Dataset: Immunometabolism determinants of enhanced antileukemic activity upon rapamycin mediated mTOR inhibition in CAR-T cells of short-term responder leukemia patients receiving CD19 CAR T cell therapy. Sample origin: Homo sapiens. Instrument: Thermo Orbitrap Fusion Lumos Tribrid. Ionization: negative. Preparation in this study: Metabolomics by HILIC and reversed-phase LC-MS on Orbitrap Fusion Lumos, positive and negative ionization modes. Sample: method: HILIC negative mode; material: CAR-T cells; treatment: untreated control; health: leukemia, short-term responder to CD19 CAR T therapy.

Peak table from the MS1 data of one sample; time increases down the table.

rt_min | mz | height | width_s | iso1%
12.61 | 195.0308 | 5.9e4 | 6 | -
12.61 | 346.8430 | 4.1e4 | 25 | -
12.63 | 322.0448 | 4.0e5 | 7 | 11
12.63 | 168.9908 | 2.3e5 | 8 | -
12.63 | 212.9711 | 1.4e5 | 4 | -
12.63 | 318.8769 | 1.3e5 | 26 | -
12.63 | 303.0836 | 6.3e4 | 5 | -
12.63 | 202.9390 | 4.5e4 | 25 | -
12.64 | 255.9129 | 1.2e5 | 17 | -
12.64 | 420.0219 | 1.1e5 | 7 | -
12.64 | 450.8300 | 8.8e4 | 25 | -
12.64 | 386.0338 | 7.3e4 | 4 | -
12.64 | 175.9466 | 7.1e4 | 26 | -
12.64 | 554.8234 | 5.9e4 | 20 | -
12.65 | 88.9881 | 2.3e5 | 19 | -
12.65 | 195.0310 | 4.9e4 | 15 | -
12.65 | 158.0096 | 4.2e4 | 4 | -
12.66 | 289.0680 | 1.6e5 | 5 | 11
12.66 | 271.0573 | 1.1e5 | 4 | -
12.66 | 460.0280 | 6.4e4 | 6 | -
12.68 | 94.9808 | 1.3e5 | 2 | -
12.69 | 115.0401 | 2.0e5 | 13 | -
12.69 | 166.9752 | 1.3e5 | 9 | -
12.70 | 96.9762 | 1.2e5 | 3 | -
12.71 | 274.1046 | 8.7e4 | 4 | -
12.72 | 131.0350 | 6.8e4 | 4 | -
12.73 | 252.9522 | 1.0e5 | 6 | -
12.73 | 325.0350 | 8.1e4 | 4 | -
12.73 | 358.8696 | 4.1e4 | 15 | -
12.74 | 232.9525 | 1.0e5 | 8 | -
12.74 | 312.9190 | 4.9e4 | 5 | -
12.75 | 290.0995 | 6.0e4 | 4 | -
12.76 | 195.0583 | 5.6e4 | 58 | -
12.77 | 114.0276 | 4.3e5 | 6 | -
12.78 | 246.9502 | 9.7e4 | 18 | -
12.79 | 265.9290 | 1.3e5 | 18 | -
12.79 | 467.0353 | 4.4e4 | 5 | -
12.80 | 198.9833 | 2.8e5 | 25 | -
12.80 | 234.9138 | 2.1e5 | 19 | -
12.80 | 445.0535 | 1.7e5 | 4 | 15
12.80 | 131.0350 | 7.6e4 | 6 | -
12.80 | 258.9502 | 5.5e4 | 17 | -
12.80 | 391.0405 | 4.1e4 | 6 | -
12.80 | 312.8914 | 4.1e4 | 12 | -
12.81 | 289.0332 | 2.5e5 | 6 | -
12.81 | 252.9244 | 2.0e5 | 19 | -
12.81 | 276.8953 | 8.4e4 | 28 | -
12.81 | 131.0827 | 8.0e4 | 14 | -
12.81 | 271.0815 | 7.1e4 | 7 | -
12.81 | 613.1407 | 4.9e4 | 4 | -
12.82 | 173.1045 | 4.2e5 | 9 | -
12.82 | 96.9756 | 1.4e5 | 6 | -
12.82 | 293.0635 | 7.2e4 | 6 | -
12.82 | 96.9661 | 6.5e4 | 5 | -
12.82 | 356.9998 | 4.5e4 | 6 | -
12.84 | 259.0225 | 3.8e5 | 6 | 8
12.84 | 184.9858 | 5.6e4 | 17 | -
12.84 | 78.9617 | 5.5e4 | 6 | -
12.84 | 204.0149 | 4.8e4 | 5 | -
12.85 | 337.0827 | 4.5e5 | 4 | 9
12.85 | 196.9761 | 3.8e5 | 5 | 4
12.85 | 320.0626 | 1.5e5 | 9 | -
12.85 | 302.0520 | 9.0e4 | 9 | -
12.85 | 359.0647 | 4.6e4 | 3 | -
12.85 | 272.0890 | 4.2e4 | 4 | -
12.85 | 145.0983 | 9.2e4 | 10 | -
12.87 | 79.9574 | 1.2e5 | 3 | -
12.87 | 358.8599 | 4.7e4 | 7 | -
12.88 | 254.9040 | 1.4e5 | 5 | -
12.88 | 252.9426 | 1.3e5 | 4 | -
12.88 | 314.8960 | 1.2e5 | 6 | -
12.88 | 238.9010 | 1.2e5 | 11 | -
12.88 | 336.8779 | 1.2e5 | 7 | -
12.89 | 174.9376 | 4.7e5 | 5 | -
12.89 | 216.9190 | 4.2e5 | 6 | -
12.89 | 216.9095 | 2.9e5 | 4 | -
12.89 | 97.9595 | 1.5e5 | 5 | -
12.89 | 196.9233 | 1.2e5 | 3 | -
12.89 | 196.9325 | 6.0e4 | 5 | -
12.89 | 252.9150 | 4.7e4 | 6 | -
12.89 | 293.0125 | 4.6e4 | 4 | -
12.90 | 121.0295 | 1.6e5 | 2 | -
12.90 | 265.9195 | 1.3e5 | 7 | 12
12.90 | 200.9448 | 6.3e4 | 5 | -
12.90 | 178.9634 | 5.8e4 | 5 | -
12.90 | 587.0307 | 4.3e4 | 5 | -
12.91 | 133.0143 | 4.6e5 | 11 | -
12.91 | 114.0276 | 4.0e5 | 2 | -
12.91 | 115.0401 | 1.8e5 | 3 | -
12.91 | 275.0886 | 5.6e4 | 5 | -
12.93 | 191.0113 | 7.5e4 | 25 | -
12.93 | 114.0276 | 4.3e5 | 5 | -
12.93 | 376.0436 | 4.4e4 | 5 | -
12.99 | 231.9786 | 1.5e5 | 97 | -
12.99 | 131.0350 | 9.9e4 | 9 | -
12.99 | 456.8463 | 7.5e4 | 16 | -
13.00 | 450.8294 | 6.0e4 | 17 | -
13.00 | 238.9106 | 5.7e4 | 28 | -
13.01 | 338.0666 | 3.4e5 | 4 | 12
13.01 | 247.0573 | 4.4e4 | 5 | -
13.01 | 88.9881 | 2.4e5 | 31 | -
13.01 | 129.0558 | 1.4e5 | 13 | -
13.02 | 298.9317 | 1.3e5 | 30 | -
13.03 | 98.9720 | 2.2e5 | 14 | -
13.03 | 140.0119 | 6.2e4 | 31 | -
13.04 | 175.9465 | 5.8e4 | 24 | -
13.05 | 114.0276 | 4.2e5 | 3 | -
13.06 | 178.9728 | 4.6e5 | 73 | -
13.07 | 202.9457 | 7.4e4 | 26 | -
13.07 | 258.9501 | 4.9e4 | 25 | -
13.08 | 234.9138 | 2.0e5 | 25 | -
13.08 | 72.9931 | 1.3e5 | 21 | -
13.08 | 78.9614 | 5.4e4 | 13 | -
13.08 | 252.9244 | 2.1e5 | 25 | -
13.09 | 115.0401 | 2.1e5 | 10 | -
13.09 | 236.9483 | 6.7e4 | 146 | -
13.10 | 96.9759 | 1.8e5 | 5 | -
13.10 | 260.9758 | 9.5e4 | 59 | -
13.11 | 176.9497 | 4.3e4 | 29 | -
13.12 | 239.0166 | 1.3e5 | 11 | -
13.12 | 191.0115 | 4.2e4 | 6 | -
13.13 | 312.8913 | 4.1e4 | 21 | -
13.15 | 115.0401 | 2.1e5 | 2 | -
13.15 | 121.0295 | 2.0e5 | 12 | -
13.15 | 96.9730 | 8.9e4 | 10 | -
13.17 | 154.0623 | 6.3e4 | 30 | -
13.17 | 368.8248 | 4.9e4 | 30 | -
13.17 | 78.9613 | 4.7e4 | 18 | -
13.17 | 129.0558 | 1.5e5 | 9 | -
13.17 | 131.0350 | 9.4e4 | 7 | -
13.19 | 115.0401 | 2.2e5 | 5 | -
13.21 | 129.0557 | 1.6e5 | 2 | -
13.21 | 131.0350 | 1.0e5 | 5 | -
13.21 | 425.0811 | 6.4e4 | 6 | -
13.22 | 101.0245 | 1.9e5 | 39 | -
13.22 | 274.9045 | 7.5e4 | 59 | -
13.25 | 129.0558 | 1.6e5 | 12 | -
13.26 | 96.9760 | 1.8e5 | 6 | -
13.26 | 96.9727 | 7.2e4 | 7 | -
13.26 | 263.9400 | 7.0e4 | 34 | -
13.27 | 103.0037 | 1.2e5 | 22 | -
13.28 | 280.0357 | 8.9e4 | 23 | -
13.28 | 282.9578 | 4.3e4 | 32 | -
13.29 | 131.0350 | 1.1e5 | 2 | -
13.30 | 115.0401 | 2.2e5 | 4 | -
13.30 | 242.0800 | 2.1e5 | 33 | -
13.30 | 127.0013 | 1.3e5 | 72 | -
13.30 | 256.9612 | 5.5e4 | 56 | -
13.32 | 168.0431 | 1.6e5 | 33 | -
13.32 | 310.9022 | 4.4e4 | 82 | -
13.34 | 132.8679 | 2.3e5 | 45 | -
13.34 | 121.0295 | 2.1e5 | 8 | -
13.35 | 134.0177 | 4.9e4 | 31 | -
13.35 | 115.0401 | 2.1e5 | 4 | -
13.36 | 121.0295 | 2.2e5 | 6 | -
13.36 | 101.0244 | 2.0e5 | 23 | -
13.36 | 154.9474 | 1.6e5 | 116 | -
13.36 | 196.9943 | 1.2e5 | 69 | -
13.36 | 233.9243 | 5.1e4 | 119 | -
13.36 | 292.8916 | 4.8e4 | 69 | -
13.40 | 115.0401 | 2.2e5 | 2 | -
13.40 | 127.0765 | 6.0e4 | 48 | -
13.41 | 72.9931 | 1.7e5 | 31 | -
13.43 | 159.0663 | 5.0e4 | 126 | -
13.44 | 115.0401 | 2.4e5 | 3 | -
13.44 | 94.9807 | 1.9e5 | 45 | -
13.44 | 131.0350 | 1.2e5 | 8 | -
13.45 | 260.9632 | 1.6e5 | 24 | -
13.45 | 178.9602 | 1.1e5 | 22 | -
13.47 | 94.9806 | 2.2e5 | 8 | -
13.47 | 236.9923 | 1.9e5 | 24 | 16
13.47 | 273.8911 | 4.4e4 | 41 | -
13.48 | 121.0444 | 1.5e5 | 2 | -
13.49 | 173.9575 | 8.8e4 | 117 | -
13.49 | 298.9192 | 5.6e4 | 22 | -
13.50 | 238.9813 | 1.8e5 | 22 | -
13.50 | 258.9264 | 4.4e4 | 15 | -
13.51 | 129.0557 | 1.7e5 | 5 | -
13.51 | 173.0042 | 4.3e4 | 38 | -
13.51 | 115.0401 | 2.4e5 | 4 | -
13.51 | 121.0295 | 2.2e5 | 9 | -
13.51 | 121.0444 | 1.5e5 | 90 | -
13.52 | 283.0286 | 1.5e5 | 25 | 18
13.52 | 336.9500 | 6.9e4 | 24 | -
13.52 | 130.9573 | 5.8e4 | 107 | -
13.53 | 254.9487 | 8.7e4 | 22 | -
13.53 | 342.9665 | 5.1e4 | 25 | -
13.56 | 115.0401 | 2.4e5 | 3 | -
13.56 | 359.0150 | 9.1e4 | 29 | -
13.57 | 235.9536 | 4.6e4 | 38 | -
13.58 | 117.0194 | 4.8e5 | 47 | -
13.59 | 184.0102 | 9.2e4 | 17 | -
13.61 | 131.0350 | 1.3e5 | 21 | -
13.61 | 96.9761 | 1.3e5 | 13 | -
13.63 | 121.0295 | 2.1e5 | 8 | -
13.63 | 94.9806 | 1.8e5 | 4 | -
13.63 | 239.8713 | 4.7e4 | 71 | -
13.65 | 115.0401 | 2.5e5 | 5 | -
13.69 | 132.8679 | 2.3e5 | 3 | -
13.69 | 101.0244 | 1.9e5 | 4 | -
